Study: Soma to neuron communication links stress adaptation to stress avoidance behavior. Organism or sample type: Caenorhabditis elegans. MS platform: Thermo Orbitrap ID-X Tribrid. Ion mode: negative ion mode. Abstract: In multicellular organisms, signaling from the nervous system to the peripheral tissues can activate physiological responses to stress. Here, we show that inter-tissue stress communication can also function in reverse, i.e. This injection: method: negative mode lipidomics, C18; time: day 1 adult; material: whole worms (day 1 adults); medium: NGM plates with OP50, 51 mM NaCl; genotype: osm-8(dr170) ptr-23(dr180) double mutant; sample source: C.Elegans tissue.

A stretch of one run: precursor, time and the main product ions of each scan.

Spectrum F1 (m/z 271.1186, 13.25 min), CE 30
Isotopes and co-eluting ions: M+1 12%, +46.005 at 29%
271.120  100, 59.014  45, 87.009  30, 213.151  30, 57.035  28, 183.103  23

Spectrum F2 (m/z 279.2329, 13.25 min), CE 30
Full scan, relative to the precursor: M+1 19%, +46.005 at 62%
279.233  100, 106.584  9

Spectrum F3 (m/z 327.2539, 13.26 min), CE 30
327.256  100, 59.014  60, 309.242  30, 113.060  26, 99.045  21, 260.310  19, 53.017  17, 161.060  16

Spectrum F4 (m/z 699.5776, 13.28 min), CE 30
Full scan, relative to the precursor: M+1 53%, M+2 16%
279.233  100, 280.237  79, 253.219  37, 121.980  31

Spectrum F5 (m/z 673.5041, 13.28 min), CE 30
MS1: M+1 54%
314.987  100, 340.043  99, 527.300  98, 78.364  89

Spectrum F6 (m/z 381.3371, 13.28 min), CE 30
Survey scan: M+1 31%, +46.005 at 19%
381.341  100, 225.013  20, 113.025  19, 60.995  17, 225.176  16, 367.751  16

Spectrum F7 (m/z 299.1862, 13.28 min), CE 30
59.014  100, 299.189  67, 57.035  33

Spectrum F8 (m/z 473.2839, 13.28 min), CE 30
473.282  100, 59.014  24, 87.009  16, 57.035  7, 445.154  7, 365.792  6

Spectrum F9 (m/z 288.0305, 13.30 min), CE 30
59.014  100, 227.973  17, 203.972  12, 185.963  5, 228.980  3, 135.122  2

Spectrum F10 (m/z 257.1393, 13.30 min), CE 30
257.141  100, 153.093  57, 59.014  50, 87.009  45, 155.073  28, 104.100  25

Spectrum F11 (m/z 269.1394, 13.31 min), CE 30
205.102  100

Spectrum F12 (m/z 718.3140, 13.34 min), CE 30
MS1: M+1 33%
241.217  100, 196.068  96, 277.009  82, 304.267  82

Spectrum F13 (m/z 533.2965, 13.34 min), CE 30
59.014  100, 87.009  63, 170.166  62, 169.088  61, 331.738  61, 57.035  59, 282.974  57, 119.876  56, 134.037  54, 122.917  52, 299.240  49

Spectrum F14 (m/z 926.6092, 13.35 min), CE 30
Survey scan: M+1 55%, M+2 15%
141.017  100, 281.248  11, 880.893  4, 642.419  3

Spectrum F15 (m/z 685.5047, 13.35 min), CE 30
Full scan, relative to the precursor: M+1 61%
297.707  100, 227.674  85, 83.950  84, 145.601  83

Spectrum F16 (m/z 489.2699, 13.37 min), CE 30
59.014  100, 489.275  62, 289.151  36, 194.985  32, 87.056  31, 163.041  29

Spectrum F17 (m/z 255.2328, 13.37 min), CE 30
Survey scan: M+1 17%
255.232  100, 87.009  1

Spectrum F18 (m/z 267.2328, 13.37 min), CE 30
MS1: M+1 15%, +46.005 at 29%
267.233  100, 243.938  6

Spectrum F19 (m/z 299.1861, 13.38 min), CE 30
299.189  100, 59.014  85, 87.009  63, 217.005  60, 186.961  47, 228.274  43, 129.986  40

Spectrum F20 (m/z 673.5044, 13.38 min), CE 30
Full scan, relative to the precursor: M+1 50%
281.245  100, 306.503  95, 99.961  90

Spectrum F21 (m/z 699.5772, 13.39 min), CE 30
281.248  100, 265.218  48, 415.119  40, 266.222  34, 210.895  32, 244.996  30

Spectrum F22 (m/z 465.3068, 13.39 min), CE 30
59.014  100, 93.007  33, 405.279  28, 319.845  27, 60.966  25

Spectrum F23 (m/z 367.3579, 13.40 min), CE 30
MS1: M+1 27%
367.358  100, 367.237  1, 367.455  1, 367.261  1

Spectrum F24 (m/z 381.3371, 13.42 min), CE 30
381.333  100, 107.505  17, 54.176  16, 50.740  14, 65.969  12

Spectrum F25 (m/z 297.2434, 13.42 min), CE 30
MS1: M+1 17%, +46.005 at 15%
297.244  100, 59.014  5

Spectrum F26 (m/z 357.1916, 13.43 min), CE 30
59.014  100, 357.189  79, 143.071  44, 73.030  35, 126.980  29, 87.009  28, 97.065  26, 103.076  25

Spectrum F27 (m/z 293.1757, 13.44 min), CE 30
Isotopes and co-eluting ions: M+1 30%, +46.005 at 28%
193.160  100, 293.178  70, 249.187  31, 275.154  22

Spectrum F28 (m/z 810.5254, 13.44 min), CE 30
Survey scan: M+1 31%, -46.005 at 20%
279.232  100, 305.247  68, 265.218  63, 269.249  31, 728.526  29, 283.265  22, 403.260  19, 281.250  19, 639.917  13, 267.234  13, 105.090  12, 186.967  11, 145.052  10

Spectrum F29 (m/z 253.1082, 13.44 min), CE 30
209.154  100, 78.932  19, 66.013  17

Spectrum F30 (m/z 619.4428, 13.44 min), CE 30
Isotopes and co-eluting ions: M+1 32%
288.515  100, 107.577  100, 65.972  98, 222.932  98

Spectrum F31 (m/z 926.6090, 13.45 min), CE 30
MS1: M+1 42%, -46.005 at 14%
141.017  100, 281.249  9, 119.136  5, 217.006  5

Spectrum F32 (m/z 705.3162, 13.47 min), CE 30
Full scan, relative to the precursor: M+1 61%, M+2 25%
645.297  100, 561.202  95, 629.266  82, 646.293  18, 562.198  17, 125.974  10

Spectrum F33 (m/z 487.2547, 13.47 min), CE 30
59.014  100, 313.341  33, 74.078  32

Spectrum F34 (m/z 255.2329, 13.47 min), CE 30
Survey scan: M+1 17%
255.232  100, 87.009  1

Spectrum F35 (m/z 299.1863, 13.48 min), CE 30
299.190  100, 59.014  93, 87.009  91, 217.002  66, 119.132  37, 73.030  37, 91.098  35

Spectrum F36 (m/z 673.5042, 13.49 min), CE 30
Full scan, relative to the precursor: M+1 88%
225.186  100, 89.482  19

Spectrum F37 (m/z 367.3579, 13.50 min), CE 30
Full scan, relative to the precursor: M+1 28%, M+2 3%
367.358  100, 367.238  1, 367.455  1

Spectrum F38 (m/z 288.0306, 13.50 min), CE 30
59.014  100, 227.973  11, 203.973  10, 185.964  4, 228.980  3

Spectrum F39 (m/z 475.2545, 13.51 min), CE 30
59.014  100, 97.066  34, 87.009  29

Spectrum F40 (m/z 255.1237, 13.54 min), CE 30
255.124  100, 87.009  75

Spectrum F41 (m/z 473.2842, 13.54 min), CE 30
473.283  100, 59.014  32, 87.009  12, 143.072  11, 240.886  7

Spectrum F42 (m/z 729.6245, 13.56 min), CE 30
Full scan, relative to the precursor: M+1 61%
267.232  100, 281.249  82, 268.237  73, 282.251  54, 265.217  50, 279.234  49, 283.264  41, 253.219  36, 296.271  31, 539.542  25, 266.221  25, 100.934  22, 252.204  20, 280.237  19, 376.323  18

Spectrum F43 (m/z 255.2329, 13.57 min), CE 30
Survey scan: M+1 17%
255.233  100, 87.009  1

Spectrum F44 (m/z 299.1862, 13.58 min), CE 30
59.014  100, 299.189  73, 87.009  49, 281.210  41

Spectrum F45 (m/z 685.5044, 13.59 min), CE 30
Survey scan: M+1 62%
293.143  100, 157.409  86

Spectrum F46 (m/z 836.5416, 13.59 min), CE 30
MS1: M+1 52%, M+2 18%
305.249  100, 754.540  27, 269.249  24, 311.296  8, 306.253  8, 307.266  7, 755.545  5, 466.299  5

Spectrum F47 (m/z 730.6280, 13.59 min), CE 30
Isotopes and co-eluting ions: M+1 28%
268.238  100, 151.024  79, 281.247  78, 525.488  77

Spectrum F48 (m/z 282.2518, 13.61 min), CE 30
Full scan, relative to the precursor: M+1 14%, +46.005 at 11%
282.252  100, 187.761  8, 60.491  6, 69.589  6, 73.115  6

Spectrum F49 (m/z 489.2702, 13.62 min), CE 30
59.014  100, 87.009  60, 489.274  53, 359.969  36, 451.441  35

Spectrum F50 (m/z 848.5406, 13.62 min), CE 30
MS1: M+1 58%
303.233  100, 283.264  36, 766.539  18, 304.237  8, 277.298  4, 229.103  4

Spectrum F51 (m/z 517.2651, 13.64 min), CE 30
59.014  100, 274.219  51, 74.997  50, 416.772  45, 329.805  41, 268.230  40
